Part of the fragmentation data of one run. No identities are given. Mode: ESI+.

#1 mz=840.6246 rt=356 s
782.568 Th / 100
655.556 Th / 51
184.073 Th / 18
654.551 Th / 10
653.549 Th / 7
627.534 Th / 4
823.558 Th / 2

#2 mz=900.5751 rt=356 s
706.536 Th / 100
900.576 Th / 36
184.073 Th / 14
782.570 Th / 5
655.554 Th / 4
882.556 Th / 3

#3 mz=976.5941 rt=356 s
782.566 Th / 100
976.596 Th / 21
184.072 Th / 11
767.582 Th / 2

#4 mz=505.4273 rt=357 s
505.424 Th / 100
445.368 Th / 64
427.356 Th / 20
403.351 Th / 18
167.068 Th / 12
399.374 Th / 10
137.060 Th / 9
417.370 Th / 9
433.371 Th / 8
445.395 Th / 7
179.070 Th / 7
165.089 Th / 5
163.150 Th / 4
263.250 Th / 4
262.254 Th / 4
57.087 Th / 3
181.086 Th / 2
364.280 Th / 2

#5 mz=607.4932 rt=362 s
589.486 Th / 100
607.492 Th / 47
277.215 Th / 30
313.273 Th / 13
351.250 Th / 11
351.264 Th / 5
295.228 Th / 4
547.437 Th / 4
151.113 Th / 3
137.130 Th / 3
161.129 Th / 2
133.098 Th / 2

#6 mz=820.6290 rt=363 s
820.623 Th / 100
521.349 Th / 44
631.490 Th / 38
493.388 Th / 27
803.601 Th / 12
293.212 Th / 12
785.591 Th / 11
184.073 Th / 3
491.374 Th / 2
802.615 Th / 2
547.357 Th / 2
613.476 Th / 2
769.592 Th / 2
597.487 Th / 2
523.364 Th / 2
663.479 Th / 2
275.202 Th / 2
505.348 Th / 1
685.508 Th / 1
818.013 Th / 1
605.465 Th / 1
767.584 Th / 1
760.585 Th / 1
605.514 Th / 1
603.539 Th / 1
615.506 Th / 1
601.535 Th / 1

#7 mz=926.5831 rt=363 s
732.553 Th / 100
926.582 Th / 24
184.073 Th / 15

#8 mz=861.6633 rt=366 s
861.655 Th / 100
627.534 Th / 13
676.534 Th / 7
59.064 Th / 4
184.075 Th / 4
580.536 Th / 4
826.610 Th / 3
858.948 Th / 3
844.517 Th / 2
843.645 Th / 2
844.654 Th / 2
599.495 Th / 2
277.221 Th / 2
600.520 Th / 2
207.998 Th / 1
578.368 Th / 1
262.048 Th / 1
531.394 Th / 1
826.645 Th / 1
616.476 Th / 1
195.041 Th / 1
564.401 Th / 1
856.598 Th / 1
563.394 Th / 1
675.475 Th / 1
774.534 Th / 1
627.571 Th / 1
600.498 Th / 1

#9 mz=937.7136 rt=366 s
919.668 Th / 100
919.638 Th / 24
627.482 Th / 22
743.536 Th / 21
743.579 Th / 21
643.460 Th / 20
629.464 Th / 19
884.704 Th / 18
657.435 Th / 16
293.214 Th / 14
627.537 Th / 12
866.689 Th / 11
627.456 Th / 9
625.450 Th / 9
919.571 Th / 8
782.553 Th / 8
195.033 Th / 6
531.405 Th / 6
277.216 Th / 6
873.635 Th / 5
819.579 Th / 5
655.431 Th / 5

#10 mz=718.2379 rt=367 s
184.073 Th / 100
125.000 Th / 6
185.075 Th / 3
699.582 Th / 3
86.098 Th / 3
700.590 Th / 2

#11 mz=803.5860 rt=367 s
782.566 Th / 100
184.073 Th / 94
803.592 Th / 38
125.001 Th / 22
785.598 Th / 13
526.328 Th / 12
493.387 Th / 9
496.340 Th / 9
628.537 Th / 9
184.858 Th / 9
478.334 Th / 8
496.362 Th / 6
166.062 Th / 5
86.096 Th / 5
313.275 Th / 5
786.558 Th / 4
521.344 Th / 4
603.537 Th / 4
631.507 Th / 4
185.071 Th / 3
631.485 Th / 3
293.205 Th / 3
184.841 Th / 3
628.571 Th / 2
599.494 Th / 2
186.065 Th / 2
184.977 Th / 2
277.207 Th / 2

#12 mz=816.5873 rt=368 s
758.567 Th / 100
816.579 Th / 56
184.073 Th / 29
631.549 Th / 12
629.542 Th / 8
630.540 Th / 3
675.524 Th / 2
782.538 Th / 2

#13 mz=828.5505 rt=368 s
828.560 Th / 100
655.564 Th / 21
653.549 Th / 16
741.471 Th / 12
645.507 Th / 10
643.551 Th / 9
783.562 Th / 8
769.474 Th / 8
184.070 Th / 6
184.082 Th / 5
811.548 Th / 5
389.300 Th / 4
642.576 Th / 4
628.472 Th / 4
645.483 Th / 3
467.372 Th / 2
450.292 Th / 2
315.269 Th / 2
810.508 Th / 2

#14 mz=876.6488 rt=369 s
876.651 Th / 100
859.625 Th / 20
565.405 Th / 17
615.502 Th / 16
534.519 Th / 15
577.385 Th / 11
547.399 Th / 11
293.204 Th / 8
858.652 Th / 8
841.624 Th / 7
599.500 Th / 7
264.272 Th / 7
559.368 Th / 7
759.574 Th / 6
858.615 Th / 6
552.532 Th / 6
759.563 Th / 5
577.366 Th / 4
823.606 Th / 4
823.651 Th / 4
789.615 Th / 4
531.403 Th / 4
807.610 Th / 3
184.073 Th / 3
543.373 Th / 3
395.255 Th / 2
858.591 Th / 2
282.283 Th / 2

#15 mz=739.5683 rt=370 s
739.568 Th / 100
598.488 Th / 60
556.502 Th / 29
680.490 Th / 22
598.524 Th / 10
184.078 Th / 5

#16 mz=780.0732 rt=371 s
184.073 Th / 100
758.571 Th / 76
125.001 Th / 21
759.560 Th / 15
759.587 Th / 10
760.585 Th / 8
575.486 Th / 8
520.330 Th / 6
478.326 Th / 6
184.855 Th / 6
166.065 Th / 5
502.322 Th / 5
313.270 Th / 3
185.076 Th / 3
758.516 Th / 2
419.249 Th / 2
721.455 Th / 2
86.100 Th / 2
186.109 Th / 2

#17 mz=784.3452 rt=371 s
184.074 Th / 100
185.077 Th / 21
186.079 Th / 5
125.001 Th / 5
782.088 Th / 2

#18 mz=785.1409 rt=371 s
184.074 Th / 100
185.077 Th / 29
186.077 Th / 10
125.001 Th / 5
86.098 Th / 2
782.079 Th / 2

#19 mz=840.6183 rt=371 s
782.568 Th / 100
655.559 Th / 24
184.074 Th / 16
840.622 Th / 16
654.554 Th / 5
653.548 Th / 4

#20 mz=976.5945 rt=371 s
782.568 Th / 100
976.604 Th / 14
184.073 Th / 12

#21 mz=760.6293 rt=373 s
184.075 Th / 100
185.077 Th / 44
186.079 Th / 20
758.168 Th / 9
125.001 Th / 5
86.099 Th / 2

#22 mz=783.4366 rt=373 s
184.074 Th / 100
185.077 Th / 16
781.093 Th / 5
125.001 Th / 4

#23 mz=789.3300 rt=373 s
604.536 Th / 100
603.532 Th / 30

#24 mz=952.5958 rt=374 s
758.569 Th / 100
952.596 Th / 19
184.073 Th / 13

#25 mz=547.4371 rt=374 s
427.357 Th / 100
487.416 Th / 67
427.011 Th / 39
203.107 Th / 28
165.091 Th / 21
399.329 Th / 20
445.371 Th / 16
361.266 Th / 12
529.350 Th / 12
191.108 Th / 9
179.074 Th / 8
175.073 Th / 8
269.236 Th / 8
429.376 Th / 8
204.087 Th / 7
57.074 Th / 6
147.079 Th / 6
471.370 Th / 5
399.381 Th / 5
383.403 Th / 5
161.131 Th / 5
149.137 Th / 5
137.132 Th / 4
263.168 Th / 3
177.098 Th / 3
149.122 Th / 3
399.367 Th / 3
83.092 Th / 2

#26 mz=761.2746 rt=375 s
184.074 Th / 100
185.077 Th / 34
186.078 Th / 15
125.001 Th / 6
759.571 Th / 4
576.506 Th / 4
758.570 Th / 3
86.097 Th / 3
758.164 Th / 2

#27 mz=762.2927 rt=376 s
184.073 Th / 100
577.517 Th / 54
185.078 Th / 34
186.077 Th / 27
187.081 Th / 7
127.007 Th / 5
758.591 Th / 4
186.100 Th / 4

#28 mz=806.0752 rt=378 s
579.533 Th / 100
785.590 Th / 26
784.584 Th / 18
184.074 Th / 17
622.500 Th / 5
327.307 Th / 5
623.523 Th / 4
253.251 Th / 4
746.484 Th / 4
785.562 Th / 3
579.578 Th / 2

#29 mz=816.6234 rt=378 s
631.555 Th / 100
758.568 Th / 49
629.553 Th / 20
630.554 Th / 19
184.074 Th / 18
675.527 Th / 6
799.571 Th / 4

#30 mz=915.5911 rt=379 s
655.565 Th / 100
897.688 Th / 10
184.076 Th / 4
897.619 Th / 4
721.547 Th / 4
341.300 Th / 4
730.589 Th / 4
605.479 Th / 3

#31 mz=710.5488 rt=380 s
361.275 Th / 100
350.244 Th / 56
569.493 Th / 22
675.503 Th / 9
484.277 Th / 7
252.270 Th / 7
437.291 Th / 6
185.132 Th / 5
203.177 Th / 5
171.119 Th / 4
381.301 Th / 4
269.235 Th / 4
119.086 Th / 4
605.488 Th / 4
692.492 Th / 3
569.525 Th / 3
95.090 Th / 3
409.269 Th / 3
261.223 Th / 3
135.115 Th / 2
633.504 Th / 2
293.214 Th / 2
243.208 Th / 2

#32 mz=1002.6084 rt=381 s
808.582 Th / 100
1002.621 Th / 20
184.073 Th / 12
653.547 Th / 6

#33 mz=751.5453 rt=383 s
579.534 Th / 100
751.538 Th / 50
610.526 Th / 16
184.074 Th / 10
327.295 Th / 5
734.563 Th / 4
361.270 Th / 3
362.274 Th / 3
715.533 Th / 2
364.282 Th / 2
363.277 Th / 2

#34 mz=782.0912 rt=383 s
184.074 Th / 100
780.004 Th / 14
760.508 Th / 14
313.279 Th / 5
184.098 Th / 3

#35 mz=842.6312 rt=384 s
657.572 Th / 100
784.585 Th / 93
656.568 Th / 22
184.073 Th / 14
655.566 Th / 11

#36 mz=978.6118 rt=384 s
784.583 Th / 100
978.612 Th / 25
184.073 Th / 12

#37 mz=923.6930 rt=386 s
923.698 Th / 100
655.566 Th / 46
905.688 Th / 22
629.476 Th / 14
643.455 Th / 10
613.484 Th / 9
293.210 Th / 5
277.215 Th / 5
887.682 Th / 3
195.037 Th / 3
797.590 Th / 2
669.471 Th / 2
905.629 Th / 2
799.566 Th / 2
184.074 Th / 2
402.308 Th / 2
367.242 Th / 1
629.512 Th / 1
615.477 Th / 1
611.455 Th / 1
578.452 Th / 1
229.196 Th / 1
785.585 Th / 1
341.302 Th / 1

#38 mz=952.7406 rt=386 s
952.739 Th / 100
758.571 Th / 27
589.483 Th / 7
605.476 Th / 5
467.374 Th / 4
627.461 Th / 3
883.699 Th / 3
184.073 Th / 3
483.369 Th / 3
277.215 Th / 3
759.580 Th / 2
934.745 Th / 2
561.380 Th / 2
293.212 Th / 2
767.616 Th / 2
607.489 Th / 2
505.390 Th / 2
899.693 Th / 2
881.754 Th / 2
350.101 Th / 2
543.366 Th / 2
227.128 Th / 2
661.507 Th / 2
799.592 Th / 2
606.479 Th / 1
643.450 Th / 1
783.632 Th / 1
741.569 Th / 1

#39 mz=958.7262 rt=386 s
958.730 Th / 100
923.693 Th / 19
629.477 Th / 18
643.453 Th / 18
905.684 Th / 17
613.481 Th / 13
799.576 Th / 10
293.213 Th / 8
630.482 Th / 3
823.611 Th / 3
940.708 Th / 3
807.611 Th / 3
631.489 Th / 3
277.216 Th / 3
660.459 Th / 2
491.374 Th / 2
545.382 Th / 2
941.699 Th / 2
766.567 Th / 2
489.358 Th / 2
840.643 Th / 2
783.581 Th / 2
561.380 Th / 2
809.605 Th / 1
661.462 Th / 1
611.470 Th / 1
531.408 Th / 1
521.347 Th / 1

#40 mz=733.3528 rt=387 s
184.074 Th / 100
185.077 Th / 22
731.603 Th / 17
125.001 Th / 9
186.078 Th / 4
714.592 Th / 3
713.596 Th / 3
86.098 Th / 2
731.294 Th / 2

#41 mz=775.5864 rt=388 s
775.593 Th / 100
184.074 Th / 20
361.274 Th / 6
185.077 Th / 5
415.281 Th / 5
634.532 Th / 4
414.275 Th / 4
186.077 Th / 3
362.282 Th / 2
119.086 Th / 2
757.555 Th / 2
634.567 Th / 2
362.268 Th / 2
388.259 Th / 1
634.508 Th / 1
290.319 Th / 1
269.222 Th / 1
773.125 Th / 1
633.534 Th / 1
519.363 Th / 1
131.085 Th / 1

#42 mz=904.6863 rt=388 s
904.682 Th / 100
577.443 Th / 36
869.649 Th / 27
293.212 Th / 22
627.536 Th / 16
659.461 Th / 14
659.444 Th / 9
275.206 Th / 7
887.668 Th / 6
367.246 Th / 6
809.648 Th / 5
184.072 Th / 2
388.263 Th / 2
361.276 Th / 2
626.539 Th / 1

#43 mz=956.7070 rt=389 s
956.712 Th / 100
629.479 Th / 35
921.678 Th / 25
659.449 Th / 25
293.211 Th / 14
939.684 Th / 8
641.441 Th / 6
903.669 Th / 3
939.747 Th / 3
938.705 Th / 2
275.198 Th / 2
953.619 Th / 2
631.487 Th / 2
918.764 Th / 1
291.197 Th / 1
627.465 Th / 1
277.223 Th / 1
367.245 Th / 1
938.639 Th / 1
821.587 Th / 1
799.566 Th / 1
611.462 Th / 1
645.479 Th / 1
613.472 Th / 1
575.370 Th / 1

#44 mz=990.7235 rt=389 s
990.719 Th / 100
796.584 Th / 67
184.074 Th / 8
796.637 Th / 3
659.453 Th / 3
489.358 Th / 2
613.482 Th / 2
972.734 Th / 2
675.445 Th / 2
691.424 Th / 1
589.487 Th / 1

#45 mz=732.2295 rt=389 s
184.074 Th / 100
125.001 Th / 5
86.099 Th / 3
185.075 Th / 2

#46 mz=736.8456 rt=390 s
184.074 Th / 100
185.077 Th / 51
186.078 Th / 26
734.241 Th / 10
125.001 Th / 6
86.099 Th / 3

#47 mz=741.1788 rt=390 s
184.075 Th / 100
185.077 Th / 55
186.080 Th / 35
601.520 Th / 19
736.574 Th / 18
125.000 Th / 11
599.514 Th / 7
166.069 Th / 7
479.331 Th / 3
127.007 Th / 2
179.009 Th / 2

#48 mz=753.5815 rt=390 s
753.586 Th / 100
478.330 Th / 36
694.514 Th / 25
570.522 Th / 20
625.423 Th / 12
551.503 Th / 8
580.540 Th / 5
385.278 Th / 4
419.258 Th / 3
640.284 Th / 3
478.288 Th / 2
570.561 Th / 2
146.980 Th / 2
751.170 Th / 1
713.458 Th / 1
478.246 Th / 1
478.265 Th / 1
181.029 Th / 1
395.319 Th / 1
86.100 Th / 1

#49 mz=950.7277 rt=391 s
950.727 Th / 100
756.553 Th / 16
605.477 Th / 14
775.573 Th / 8
293.211 Th / 7
589.481 Th / 6
881.683 Th / 5
643.456 Th / 5
899.699 Th / 3
897.674 Th / 3
559.362 Th / 2
659.451 Th / 2
545.378 Th / 2
467.369 Th / 2
505.392 Th / 2
915.690 Th / 2
277.218 Th / 2
519.331 Th / 2
865.696 Th / 2
521.350 Th / 1
697.479 Th / 1
587.468 Th / 1
879.657 Th / 1
757.557 Th / 1
933.694 Th / 1
523.407 Th / 1
275.199 Th / 1
573.483 Th / 1

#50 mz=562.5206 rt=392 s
544.508 Th / 100
262.253 Th / 37
264.267 Th / 32
562.524 Th / 27
262.278 Th / 4
526.536 Th / 4
280.261 Th / 4

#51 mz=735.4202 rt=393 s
184.074 Th / 100
185.076 Th / 22
733.236 Th / 5
125.001 Th / 5

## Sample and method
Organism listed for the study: Homo sapiens/Rattus norvegicus
Method: QTOF positive mode
Title: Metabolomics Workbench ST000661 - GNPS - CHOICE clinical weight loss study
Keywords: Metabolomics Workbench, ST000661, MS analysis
